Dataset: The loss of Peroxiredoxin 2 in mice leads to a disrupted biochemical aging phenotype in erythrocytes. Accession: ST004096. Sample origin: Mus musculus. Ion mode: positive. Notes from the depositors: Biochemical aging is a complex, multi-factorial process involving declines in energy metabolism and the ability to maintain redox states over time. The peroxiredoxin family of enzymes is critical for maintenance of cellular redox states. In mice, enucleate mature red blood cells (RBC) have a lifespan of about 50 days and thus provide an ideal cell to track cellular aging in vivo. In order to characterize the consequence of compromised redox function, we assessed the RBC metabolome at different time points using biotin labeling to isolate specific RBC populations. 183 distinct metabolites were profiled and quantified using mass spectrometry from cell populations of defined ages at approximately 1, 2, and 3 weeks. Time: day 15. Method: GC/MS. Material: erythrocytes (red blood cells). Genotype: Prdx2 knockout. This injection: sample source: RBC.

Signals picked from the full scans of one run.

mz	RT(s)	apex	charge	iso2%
76.8	478	7.7e4	-	-
75.5	478	1.1e5	-	-
206.4	478	9.3e4	-	-
133.1	478	7.2e4	-	-
72.0	479	7.6e4	-	-
58.2	480	6.5e4	-	-
206.5	481	8.6e4	-	-
69.1	482	8.4e4	-	-
146.7	482	1.8e5	-	-
132.8	482	5.8e4	-	-
76.9	482	8.7e4	-	-
149.1	483	7.2e4	-	-
68.8	483	6.0e4	-	-
145.7	484	6.8e4	-	-
76.0	484	1.0e5	-	-
192.2	484	8.0e4	-	-
58.5	484	7.1e4	-	-
208.2	484	2.1e5	-	-
180.1	484	2.1e5	-	-
193.1	484	1.7e5	-	-
146.2	484	1.3e5	-	-
103.0	484	1.2e5	-	-
191.0	484	1.1e5	-	-
178.3	484	9.3e4	-	-
181.1	484	8.5e4	-	-
133.2	484	8.4e4	-	-
149.1	484	8.2e4	-	-
160.3	484	7.7e4	-	-
117.0	484	7.0e4	-	-
179.3	484	6.2e4	-	-
91.2	484	6.0e4	-	-
148.1	484	1.8e5	-	-
104.1	484	1.4e5	-	-
59.1	484	9.7e4	-	-
131.1	484	8.5e4	-	-
96.1	484	8.4e4	-	-
69.1	484	7.8e4	-	-
78.1	484	7.7e4	-	-
70.0	484	6.6e4	-	-
191.7	485	1.0e5	-	-
